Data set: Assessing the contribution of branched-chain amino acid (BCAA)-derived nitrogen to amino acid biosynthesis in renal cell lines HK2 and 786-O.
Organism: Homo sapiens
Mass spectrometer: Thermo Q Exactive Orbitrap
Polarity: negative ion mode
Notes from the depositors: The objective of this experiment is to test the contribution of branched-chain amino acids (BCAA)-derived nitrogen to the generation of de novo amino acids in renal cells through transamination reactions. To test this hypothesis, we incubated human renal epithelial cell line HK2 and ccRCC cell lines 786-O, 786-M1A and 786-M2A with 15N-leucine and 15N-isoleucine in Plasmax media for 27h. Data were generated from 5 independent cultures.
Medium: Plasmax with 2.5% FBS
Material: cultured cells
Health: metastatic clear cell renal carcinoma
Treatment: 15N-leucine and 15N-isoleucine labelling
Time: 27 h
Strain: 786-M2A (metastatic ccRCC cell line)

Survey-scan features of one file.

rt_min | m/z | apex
2.14 | 351.020 | 6.0e4
2.16 | 183.090 | 2.5e5
2.16 | 186.973 | 1.2e5
2.16 | 160.061 | 1.1e5
2.16 | 126.905 | 5.9e4
2.19 | 84.009 | 4.2e5
2.19 | 244.170 | 1.0e5
2.21 | 203.834 | 2.0e5
2.21 | 75.015 | 9.3e4
2.21 | 116.035 | 5.8e4
2.21 | 111.045 | 5.4e4
2.23 | 103.999 | 5.1e5
2.23 | 116.934 | 1.1e5
2.23 | 252.883 | 9.5e4
2.23 | 440.859 | 6.4e4
2.23 | 310.877 | 5.9e4
2.23 | 199.133 | 5.4e4
2.25 | 228.931 | 4.5e5
2.25 | 188.939 | 1.9e5
2.25 | 268.924 | 1.1e5
2.25 | 254.881 | 1.0e5
2.25 | 310.901 | 6.4e4
2.27 | 162.902 | 1.4e5
2.27 | 164.899 | 9.4e4
2.27 | 115.001 | 6.1e4
2.29 | 103.999 | 4.9e5
2.29 | 84.009 | 3.6e5
2.29 | 294.903 | 2.2e5
2.29 | 240.143 | 1.2e5
2.29 | 234.921 | 6.4e4
2.29 | 251.148 | 5.1e4
2.31 | 78.919 | 1.3e5
2.33 | 334.896 | 2.6e5
2.33 | 400.867 | 1.8e5
2.33 | 76.970 | 1.7e5
2.35 | 206.949 | 1.1e5
2.35 | 272.921 | 6.4e4
2.37 | 85.029 | 2.7e5
2.37 | 107.934 | 2.5e5
2.37 | 75.006 | 1.2e5
2.37 | 312.914 | 1.0e5
2.40 | 213.185 | 7.3e4
2.40 | 350.869 | 6.0e4
2.40 | 171.960 | 5.8e4
2.42 | 129.092 | 6.5e5
2.42 | 146.965 | 3.0e5
2.42 | 249.781 | 6.7e4
2.44 | 105.936 | 5.9e5
2.44 | 84.009 | 3.9e5
2.44 | 219.164 | 9.3e4
2.44 | 207.829 | 7.8e4
2.46 | 196.866 | 4.3e5
2.46 | 162.960 | 3.0e5
2.46 | 75.015 | 9.6e4
2.46 | 301.071 | 7.7e4
2.46 | 149.060 | 7.6e4
2.46 | 325.184 | 6.6e4
2.46 | 444.197 | 5.0e4
2.48 | 198.864 | 1.2e5
2.48 | 96.985 | 6.1e4
2.50 | 194.868 | 4.3e5
2.50 | 145.123 | 2.8e5
2.50 | 311.168 | 8.1e4
2.50 | 244.905 | 7.3e4
2.50 | 526.292 | 6.7e4
2.50 | 105.037 | 6.6e4
2.50 | 235.121 | 6.5e4
2.50 | 264.160 | 6.5e4
2.50 | 253.057 | 5.8e4
2.50 | 239.129 | 5.8e4
2.50 | 121.066 | 5.6e4
2.52 | 116.928 | 6.4e5
2.52 | 138.019 | 5.9e5
2.52 | 75.011 | 1.3e5
2.52 | 219.186 | 9.9e4
2.52 | 294.764 | 7.0e4
2.52 | 75.002 | 6.4e4
2.52 | 298.913 | 5.3e4
2.54 | 174.059 | 1.3e5
2.54 | 258.782 | 6.4e4
2.54 | 464.313 | 5.5e4
2.54 | 132.929 | 5.4e4
2.54 | 305.175 | 5.0e4
2.56 | 129.092 | 6.9e5
2.56 | 281.248 | 4.1e5
2.56 | 116.934 | 4.0e5
2.56 | 500.277 | 1.8e5
2.56 | 478.293 | 1.7e5
2.56 | 256.236 | 1.3e5
2.56 | 177.092 | 1.3e5
2.56 | 210.051 | 1.1e5
2.56 | 112.985 | 9.6e4
2.56 | 166.040 | 5.1e4
2.58 | 154.087 | 6.4e5
2.58 | 115.040 | 5.3e5
2.58 | 212.834 | 3.2e5
2.58 | 231.080 | 2.4e5
2.58 | 260.128 | 2.3e5
2.58 | 135.971 | 2.3e5
2.58 | 556.324 | 1.4e5
